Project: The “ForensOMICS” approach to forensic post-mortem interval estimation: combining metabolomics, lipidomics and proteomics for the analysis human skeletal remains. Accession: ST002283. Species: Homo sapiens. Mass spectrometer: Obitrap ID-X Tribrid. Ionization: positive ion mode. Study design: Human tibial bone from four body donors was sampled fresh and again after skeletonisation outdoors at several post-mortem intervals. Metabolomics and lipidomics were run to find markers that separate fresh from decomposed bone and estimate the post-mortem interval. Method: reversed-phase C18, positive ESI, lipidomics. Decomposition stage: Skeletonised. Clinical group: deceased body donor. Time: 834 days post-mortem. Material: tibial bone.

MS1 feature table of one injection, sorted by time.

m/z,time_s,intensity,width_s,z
910.1243,10,2.1e5,5,-
817.6443,10,2.0e5,4,-
761.5477,19,2.9e5,11,-
409.3725,19,2.0e5,4,-
656.7883,21,1.9e5,9,-
480.3904,23,3.8e5,6,-
682.9996,23,3.5e5,14,-
1140.8188,23,3.5e5,2,-
902.6288,23,3.2e5,3,-
467.4144,23,3.1e5,6,-
718.0254,23,2.9e5,2,-
993.7490,23,2.8e5,11,-
1169.8528,23,2.7e5,5,-
772.6151,23,2.7e5,7,1
946.1540,23,2.6e5,2,-
1125.8275,23,2.3e5,5,-
1097.7958,23,2.1e5,2,-
762.0514,23,2.1e5,2,-
695.5111,23,2.0e5,6,-
673.9993,23,2.0e5,4,-
801.0619,23,1.9e5,5,-
651.4847,23,1.9e5,4,-
525.0434,25,2.7e5,4,-
365.3466,25,1.9e5,6,-
705.5144,25,1.9e5,5,-
800.5612,46,2.9e5,4,-
923.6382,46,2.2e5,4,-
646.9711,46,2.1e5,11,-
598.4894,50,3.2e5,12,-
717.5215,50,2.9e5,15,-
949.7232,50,2.2e5,12,-
757.0359,50,1.9e5,15,-
553.7256,52,4.0e5,8,-
858.6024,53,4.6e5,2,-
480.3904,53,3.7e5,11,-
585.4421,53,3.7e5,12,-
423.3883,53,3.5e5,5,-
607.7641,53,3.4e5,2,-
509.6994,53,3.4e5,4,-
793.0651,53,2.9e5,17,-
680.8068,53,2.4e5,11,-
379.3623,53,2.4e5,13,-
728.5890,53,2.3e5,15,1
665.7973,53,2.1e5,4,-
656.4943,53,2.0e5,4,-
607.4580,53,1.9e5,9,2
555.4664,53,1.9e5,12,-
833.6403,53,1.8e5,3,-
524.7095,55,3.5e5,3,-
534.3878,55,2.9e5,11,-
924.6412,55,2.3e5,9,-
483.8792,55,2.4e5,14,-
666.1321,55,1.9e5,13,-
524.4163,56,2.3e5,11,-
735.0232,58,1.9e5,11,-
510.4369,69,9.6e5,2,1
554.4628,69,6.3e5,2,-
992.7454,69,6.3e5,2,1
904.6927,69,6.2e5,2,-
672.5264,69,5.9e5,8,1
1124.8239,69,5.4e5,4,1
860.6667,69,5.2e5,2,-
836.5888,69,5.0e5,4,-
844.0850,69,4.6e5,2,-
1080.7978,69,4.5e5,7,1
1008.7410,69,3.8e5,2,-
598.4894,69,3.8e5,2,1
788.6099,69,3.5e5,5,-
541.4510,69,3.4e5,7,-
642.5154,69,3.4e5,2,-
772.6149,69,3.4e5,8,-
1169.8531,69,3.2e5,2,-
1140.8189,69,3.2e5,5,-
1096.7938,69,3.1e5,2,-
887.6098,69,2.9e5,5,-
696.0124,69,2.9e5,5,-
585.4769,69,2.8e5,4,-
817.6441,69,2.8e5,2,-
866.0985,69,2.7e5,9,-
686.5412,69,2.7e5,2,-
480.4266,69,2.4e5,4,-
568.4786,69,2.3e5,2,-
467.4143,69,2.3e5,4,-
784.0643,69,2.3e5,6,-
717.5560,69,2.0e5,4,-
806.0779,69,1.9e5,6,-
674.5010,69,1.9e5,2,-
708.4899,69,1.9e5,3,-
730.5682,69,1.9e5,2,-
651.1217,70,2.4e5,8,-
945.6517,70,2.1e5,5,-
554.3934,70,2.0e5,8,-
685.7659,77,1.9e5,4,-
705.1106,80,2.2e5,4,-
685.5427,80,1.9e5,4,-
680.8740,80,3.4e5,5,-
734.5725,80,1.9e5,6,-
816.6410,81,3.6e5,12,-
1037.7745,81,2.6e5,12,1
700.5568,81,2.4e5,13,-
